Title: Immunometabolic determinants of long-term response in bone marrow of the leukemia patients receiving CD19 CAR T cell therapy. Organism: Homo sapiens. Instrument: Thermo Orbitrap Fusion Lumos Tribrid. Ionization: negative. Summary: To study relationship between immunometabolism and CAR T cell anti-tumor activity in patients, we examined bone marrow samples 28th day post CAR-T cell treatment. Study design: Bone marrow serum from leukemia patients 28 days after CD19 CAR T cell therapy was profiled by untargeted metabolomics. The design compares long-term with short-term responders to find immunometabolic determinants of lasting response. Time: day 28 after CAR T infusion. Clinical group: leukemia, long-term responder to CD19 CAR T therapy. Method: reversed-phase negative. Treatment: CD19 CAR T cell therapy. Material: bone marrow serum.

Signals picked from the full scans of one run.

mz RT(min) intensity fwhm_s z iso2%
299.0136 12.90 3.7e5 5 - -
595.0231 12.91 1.4e6 24 - -
613.0137 12.91 1.2e6 10 - -
585.0192 12.91 1.2e6 24 - -
679.0212 12.91 1.2e6 17 - -
170.9875 12.91 1.1e6 112 - -
518.9901 12.91 1.0e6 23 - -
509.0062 12.91 1.0e6 46 - -
479.2840 12.91 9.9e5 4 - -
514.9963 12.91 9.7e5 26 - -
567.0085 12.91 9.6e5 19 - -
562.9960 12.91 9.5e5 8 - -
593.0067 12.91 9.4e5 24 - -
560.9996 12.91 9.4e5 25 - -
577.0120 12.91 9.3e5 25 - -
697.0126 12.91 9.0e5 5 - -
559.0034 12.91 8.9e5 26 - -
573.0198 12.91 8.4e5 25 - -
470.9894 12.91 8.1e5 25 - -
632.9999 12.91 7.5e5 11 - -
268.9852 12.91 7.2e5 74 - -
598.9967 12.91 7.1e5 10 - -
600.9936 12.91 6.9e5 9 - -
504.9932 12.91 6.8e5 25 - -
609.0001 12.91 6.7e5 7 - -
737.0283 12.91 6.7e5 17 - -
422.9898 12.91 6.4e5 31 - -
472.9868 12.91 6.2e5 25 - -
621.0005 12.91 5.9e5 9 - -
643.0036 12.91 5.8e5 13 - -
520.9864 12.91 5.7e5 6 - -
715.0381 12.91 5.7e5 12 - -
741.0398 12.91 5.6e5 14 - -
142.9926 12.91 5.4e5 78 - -
231.0054 12.91 5.1e5 4 - -
236.9959 12.91 4.5e5 13 - -
733.0276 12.91 4.3e5 5 - -
773.0432 12.91 4.3e5 6 - -
236.9793 12.91 4.2e5 75 - -
357.0168 12.91 3.8e5 4 - -
516.9936 12.92 1.2e6 25 - -
497.0058 12.92 1.1e6 42 - -
665.0064 12.92 9.8e5 8 - -
484.9874 12.92 9.5e5 25 - -
194.9884 12.92 9.3e5 59 - -
683.0329 12.92 8.9e5 13 - -
625.0134 12.92 8.9e5 14 - -
657.0200 12.92 8.6e5 10 - -
192.9894 12.92 7.3e5 56 - -
530.9899 12.92 7.2e5 22 - -
533.2560 12.92 7.0e5 2 - -
655.0245 12.92 7.0e5 19 - -
571.0226 12.92 6.9e5 32 - -
584.9988 12.92 6.3e5 7 - -
460.9872 12.92 6.1e5 24 - -
568.9864 12.92 5.5e5 7 - -
162.9824 12.92 5.4e5 31 - -
328.9855 12.92 5.2e5 94 - -
462.9843 12.92 5.2e5 30 - -
607.0027 12.92 5.0e5 4 - -
180.9731 12.92 4.8e5 8 - -
200.9980 12.92 4.6e5 8 - -
248.9605 12.93 1.3e6 5 - -
316.9481 12.93 9.8e5 6 - -
365.1403 12.93 9.3e5 4 - -
709.0340 12.93 9.2e5 8 - -
579.0093 12.93 8.9e5 10 - -
368.9792 12.93 7.5e5 17 - -
574.9965 12.93 6.1e5 10 - -
188.9979 12.93 4.4e5 4 - -
208.9843 12.93 3.9e5 78 - -
478.8306 12.96 1.3e6 2 - -
477.8328 12.96 9.9e5 2 - -
476.8344 12.96 9.0e5 2 - -
136.8946 12.96 4.2e5 2 - -
113.9262 12.96 3.5e5 3 - -
410.8430 12.96 1.4e6 9 - -
408.8473 12.96 1.3e6 4 - -
556.7776 12.96 1.1e6 3 - -
390.8419 12.96 1.1e6 3 - -
626.7618 12.96 9.5e5 2 - -
627.7599 12.96 6.5e5 4 - -
133.9236 12.96 4.6e5 12 - -
774.6923 12.96 3.8e5 2 - -
412.8398 12.96 3.4e5 3 - -
409.8452 12.97 1.3e6 10 - -
331.8287 12.97 1.2e6 11 - -
483.7755 12.97 1.2e6 8 - -
706.7048 12.97 1.1e6 6 - -
296.8699 12.97 1.0e6 7 - -
708.7011 12.97 9.6e5 7 1 36
346.8494 12.97 8.5e5 6 - -
333.8251 12.97 8.2e5 11 - -
557.7760 12.97 7.7e5 8 - -
150.9344 12.97 7.5e5 10 - -
705.7068 12.97 6.9e5 6 - -
250.8642 12.97 5.7e5 7 - -
854.6362 12.97 5.2e5 5 - -
411.8412 12.97 5.2e5 9 - -
481.7557 12.97 4.7e5 9 - -
680.7054 12.97 4.5e5 7 1 -
704.7088 12.97 4.0e5 3 - -
679.7073 12.97 3.6e5 6 - -
678.7093 12.97 3.6e5 8 - -
775.6905 12.97 3.5e5 3 - -
853.6372 12.97 2.6e5 6 - -
628.6889 12.97 2.6e5 7 - -
358.8475 12.97 2.5e5 7 - -
106.9265 12.97 2.4e5 9 - -
348.8473 12.97 2.2e5 6 - -
664.6766 12.97 2.1e5 8 - -
707.7030 12.98 9.6e5 8 - -
855.6341 12.98 6.3e5 5 1 81
480.7576 12.98 5.0e5 8 - -
482.7539 12.98 3.8e5 8 - -
479.7595 12.98 3.6e5 7 - -
130.9397 12.98 3.3e5 9 - -
784.6519 12.98 3.2e5 4 - -
714.1802 12.98 2.6e5 4 - -
631.6828 12.98 2.6e5 5 - -
712.6861 12.98 2.3e5 2 - -
778.6160 12.98 2.0e5 3 - -
612.7181 12.98 2.0e5 6 - -
785.6495 12.99 1.4e6 5 - -
936.5744 12.99 7.2e5 5 - -
496.7782 12.99 5.7e5 6 - -
252.8597 12.99 4.4e5 8 - -
150.9164 12.99 3.6e5 11 - -
610.7217 12.99 2.6e5 5 - -
762.6450 12.99 2.4e5 5 1 -
700.6817 12.99 2.2e5 4 2 -
861.6152 12.99 2.1e5 3 2 -
937.5726 13.00 8.8e5 5 1 60
935.5766 13.00 7.4e5 5 - -
788.1453 13.00 4.7e5 3 1 62
630.6853 13.00 3.6e5 6 - -
208.8698 13.00 3.3e5 8 - -
1086.5008 13.00 3.2e5 4 - -
934.5779 13.00 3.2e5 4 - -
775.6456 13.00 3.0e5 5 2 -
760.6495 13.00 3.0e5 5 - -
848.1126 13.00 2.5e5 4 2 -
715.1783 13.00 2.4e5 3 - -
1084.5046 13.00 2.0e5 3 1 -
521.2338 13.00 2.0e5 3 - -
861.5752 13.01 5.3e5 5 - -
347.8500 13.01 5.2e5 8 - -
487.7874 13.01 3.8e5 9 - -
253.8575 13.01 3.7e5 8 - -
711.6494 13.01 3.7e5 5 - -
196.9218 13.01 3.6e5 9 - -
747.6139 13.01 3.6e5 6 1 51
860.5780 13.01 3.0e5 4 - -
828.6347 13.01 2.7e5 6 - -
761.6469 13.01 2.7e5 6 - -
859.6267 13.01 2.6e5 6 - -
699.6825 13.01 2.5e5 4 2 -
924.0739 13.01 2.3e5 4 - -
1011.0398 13.01 2.2e5 3 1 -
461.7931 13.01 2.2e5 7 - -
299.8632 13.02 1.1e6 8 - -
712.6475 13.02 9.9e5 6 - -
251.8620 13.02 8.8e5 8 - -
863.5715 13.02 8.7e5 5 1 53
563.7184 13.02 8.6e5 7 - -
862.5731 13.02 7.7e5 5 - -
633.7026 13.02 7.5e5 7 - -
745.6186 13.02 4.3e5 6 - -
781.6324 13.02 3.7e5 6 - -
782.6312 13.02 3.3e5 6 - -
315.8581 13.02 3.1e5 7 - -
938.0726 13.02 3.0e5 3 1 -
759.6508 13.02 2.9e5 5 - -
416.7861 13.02 2.9e5 6 - -
497.7769 13.02 2.4e5 6 - -
829.6348 13.02 2.4e5 7 1 -
463.7889 13.02 2.0e5 6 - -
119.9263 13.03 6.9e5 10 - -
313.8627 13.03 5.8e5 8 - -
634.7008 13.03 5.1e5 6 1 -
632.7047 13.03 4.6e5 7 - -
746.6158 13.03 4.3e5 6 - -
207.8722 13.03 3.4e5 7 - -
775.1461 13.03 2.7e5 5 - -
827.6367 13.03 2.3e5 6 - -
752.6978 13.03 2.0e5 3 - -
338.8587 13.04 1.3e6 12 - -
604.7676 13.04 5.6e5 5 - -
495.7603 13.04 5.1e5 8 - -
146.9373 13.04 4.1e5 9 - -
105.9470 13.04 4.1e5 9 - -
783.6294 13.04 3.2e5 6 - -
454.8405 13.04 3.2e5 8 - -
603.7696 13.04 3.0e5 6 - -
754.6944 13.04 2.6e5 3 1 -
417.7840 13.04 2.5e5 6 - -
753.6960 13.04 2.5e5 4 - -
456.8366 13.05 9.4e5 5 1 28
455.8383 13.05 8.8e5 5 - -
484.7736 13.05 7.1e5 8 - -
605.7661 13.05 4.5e5 5 - -
254.8755 13.05 4.1e5 7 - -
606.7645 13.05 3.4e5 5 1 -
496.7586 13.05 3.2e5 7 - -
309.9050 13.05 3.2e5 7 - -
314.8606 13.06 1.3e6 8 - -
345.8342 13.06 9.8e5 13 - -
306.9094 13.06 6.5e5 6 - -
308.9068 13.06 4.5e5 6 - -
494.7621 13.06 3.6e5 8 - -
263.9172 13.06 3.6e5 5 - -
270.8704 13.06 3.2e5 6 - -
364.8427 13.06 2.3e5 10 - -
261.9140 13.07 9.0e5 16 - -
158.9786 13.07 8.8e5 9 - -
394.8341 13.07 7.3e5 9 - -
334.8236 13.07 6.0e5 11 - -
941.1123 13.07 3.5e5 7 - -
953.5045 13.07 3.0e5 12 1 -
486.7899 13.07 3.0e5 9 - -
951.4904 13.07 2.4e5 10 1 -
459.8300 13.07 2.0e5 6 - -
619.7468 13.08 4.7e5 4 - -
243.9091 13.08 3.3e5 13 - -
546.7433 13.08 2.3e5 3 - -
695.6732 13.08 2.1e5 4 - -
620.7447 13.09 9.2e5 4 - -
540.8010 13.09 8.4e5 5 1 -
470.8177 13.09 8.1e5 5 - -
621.7429 13.09 8.0e5 4 1 28
539.8033 13.09 7.4e5 5 - -
347.8300 13.09 6.5e5 12 - -
183.8979 13.09 3.5e5 11 - -
348.8282 13.09 3.2e5 10 - -
475.8093 13.09 2.9e5 4 - -
547.7417 13.09 2.7e5 3 - -
696.6716 13.09 2.6e5 3 - -
688.7322 13.09 2.6e5 3 - -
602.7718 13.09 2.3e5 6 - -
288.8366 13.09 2.3e5 9 - -
324.8825 13.10 7.3e5 5 - -
279.8946 13.10 6.0e5 5 - -
940.1140 13.10 4.3e5 8 - -
453.8432 13.10 3.7e5 4 - -
137.8924 13.10 2.9e5 11 - -
618.7484 13.10 2.1e5 4 - -
304.9142 13.11 6.6e5 5 - -
146.9612 13.11 6.5e5 12 - -
391.8720 13.11 4.5e5 7 - -
178.2953 13.11 3.8e5 5 - -
390.8730 13.11 3.4e5 12 - -
395.8326 13.11 3.2e5 12 - -
337.8620 13.11 3.2e5 10 - -
452.8451 13.11 2.9e5 4 - -
229.9160 13.11 2.7e5 13 - -
538.8054 13.11 2.3e5 7 - -
773.2135 13.12 5.9e5 8 1 -
382.8089 13.12 5.3e5 7 - -
384.8056 13.12 3.0e5 6 - -
139.9081 13.12 2.9e5 11 - -
939.1157 13.12 2.3e5 9 - -
307.0018 13.12 2.2e5 12 - -
922.1421 13.12 2.2e5 7 - -
405.0176 13.13 2.1e5 18 - -
336.8035 13.13 2.0e5 4 - -
381.8109 13.14 2.5e5 8 - -
942.1114 13.14 2.4e5 7 - -
388.8420 13.14 2.0e5 9 - -
670.2896 13.15 1.3e6 10 1 -
642.2569 13.15 8.1e5 9 - -
790.1871 13.15 6.1e5 10 - -
772.2147 13.15 5.3e5 7 - -
794.1834 13.15 4.5e5 9 - -
860.1716 13.15 4.1e5 7 - -
582.2354 13.15 3.4e5 6 - -
744.5548 13.15 3.3e5 14 - -
152.9969 13.15 3.0e5 15 - -
1139.5888 13.15 2.9e5 5 - -
645.2587 13.15 2.5e5 8 - -
319.0020 13.15 2.2e5 20 - -
433.0118 13.15 2.1e5 18 - -
329.1607 13.15 2.1e5 12 - -
463.0227 13.15 2.0e5 14 - -
824.5453 13.16 1.2e6 16 - -
711.2427 13.16 1.0e6 9 - -
800.5448 13.16 6.5e5 15 - -
583.2336 13.16 6.3e5 9 1 -
812.5819 13.16 3.6e5 12 1 -
1063.6943 13.16 3.2e5 6 1 -
540.2406 13.16 2.3e5 6 - -
355.0200 13.16 2.2e5 16 - -
352.8655 13.17 4.8e5 12 - -
859.1727 13.17 3.2e5 8 - -
756.2473 13.17 2.3e5 9 - -
816.5766 13.17 2.0e5 13 - -
465.0185 13.17 2.0e5 15 - -
644.2568 13.18 7.4e5 8 - -
481.2579 13.18 4.6e5 10 1 -
774.5302 13.18 2.6e5 15 - -
770.5706 13.18 2.6e5 12 - -
1184.5941 13.18 2.5e5 5 1 -
757.2456 13.18 2.3e5 9 1 -
1137.5895 13.18 2.3e5 5 - -
738.2765 13.18 2.2e5 10 - -
1183.5938 13.18 2.0e5 5 - -
828.5758 13.19 1.2e6 15 1 -
508.3410 13.19 9.3e5 14 - -
727.2649 13.19 7.4e5 9 1 -
710.2440 13.19 6.3e5 9 - -
1138.5884 13.19 4.0e5 6 - -
584.3574 13.19 3.6e5 8 - -
676.3061 13.19 3.5e5 11 - -
742.5397 13.19 3.2e5 14 1 -
324.8706 13.19 3.0e5 12 - -
135.0825 13.19 2.7e5 9 - -
143.0714 13.19 2.4e5 21 - -
654.3121 13.19 2.3e5 11 - -
276.9916 13.19 2.2e5 20 - -
826.5598 13.20 1.1e6 14 1 -
851.5640 13.20 1.1e6 15 1 -
612.2616 13.20 1.0e6 11 1 -
745.5516 13.20 1.0e6 13 1 22
681.2593 13.20 7.8e5 9 1 -
178.2975 13.20 7.2e5 7 - -
825.5485 13.20 6.3e5 14 - -
712.2427 13.20 5.9e5 8 - -
173.0455 13.20 5.1e5 18 - -
351.8675 13.20 4.5e5 12 - -
719.5352 13.20 4.4e5 13 1 -
1103.6506 13.20 4.3e5 8 1 -
564.3310 13.20 4.0e5 11 1 -
259.0010 13.20 3.8e5 19 - -
245.1030 13.20 3.2e5 14 - -
145.9417 13.20 3.2e5 26 - -
256.2364 13.20 3.1e5 8 - -
801.5484 13.20 3.1e5 12 - -
838.5971 13.20 3.0e5 9 - -
464.3149 13.20 3.0e5 9 - -
231.0874 13.20 2.9e5 21 - -
872.5327 13.20 2.6e5 9 1 -
353.8636 13.20 2.3e5 14 - -
802.1942 13.20 2.1e5 8 - -
273.0166 13.20 2.1e5 14 - -
880.6069 13.20 2.0e5 17 - -
457.2370 13.21 2.4e5 12 - -
323.8729 13.21 2.4e5 14 - -
224.0619 13.22 2.8e5 15 - -
509.3441 13.22 2.8e5 13 - -
229.9372 13.22 2.2e5 14 - -
187.9418 13.23 1.1e6 18 - -
362.8754 13.23 7.4e5 22 1 -
749.2466 13.23 3.8e5 6 - -
189.9316 13.23 3.6e5 28 - -
215.0924 13.23 3.4e5 14 - -
242.9435 13.23 2.7e5 19 - -
273.1342 13.23 2.0e5 14 - -
232.9320 13.24 4.3e5 16 - -
280.9381 13.25 3.7e5 8 - -
203.9367 13.25 2.8e5 14 - -
254.9390 13.26 2.2e5 7 - -
157.9313 13.27 2.4e5 18 - -
129.9363 13.28 7.3e5 15 - -
173.9262 13.28 5.2e5 15 - -
178.9574 13.28 4.4e5 9 - -
299.9192 13.28 3.3e5 17 - -
248.0800 13.28 2.9e5 19 - -
232.9518 13.28 2.6e5 11 - -
204.9565 13.29 1.1e6 12 - -
657.3319 13.29 2.2e5 12 - -
583.2989 13.30 5.0e5 12 1 -
184.9504 13.30 4.4e5 12 - -
158.9511 13.30 3.2e5 11 - -
1061.6786 13.32 2.6e5 7 1 -
685.2546 13.34 7.9e5 16 - -
686.2602 13.34 6.7e5 14 - -
640.2562 13.34 5.7e5 15 1 -
634.3344 13.34 3.5e5 12 1 -
335.8911 13.34 2.5e5 18 - -
708.2436 13.34 2.4e5 12 - -
580.2348 13.37 2.2e5 16 - -
619.2896 13.38 8.7e5 15 1 -
256.9551 13.38 7.5e5 19 - -
128.9749 13.38 6.5e5 19 - -
152.9786 13.38 3.8e5 21 - -
349.8670 13.38 3.6e5 16 - -
136.9836 13.38 2.6e5 22 - -
339.8571 13.39 7.3e5 15 - -
329.8284 13.39 2.3e5 14 - -
289.8855 13.39 2.1e5 16 - -
712.2757 13.40 3.4e5 11 1 -
335.8619 13.40 2.6e5 13 - -
182.8967 13.41 3.6e5 17 - -
711.2698 13.42 3.6e5 12 - -
162.9825 13.42 2.3e5 65 - -
310.8551 13.43 3.1e5 19 - -
666.2721 13.43 2.3e5 11 - -
466.8172 13.43 2.0e5 13 - -
320.8866 13.44 6.9e5 18 - -
334.8635 13.44 2.9e5 12 - -
523.7745 13.44 2.2e5 16 - -
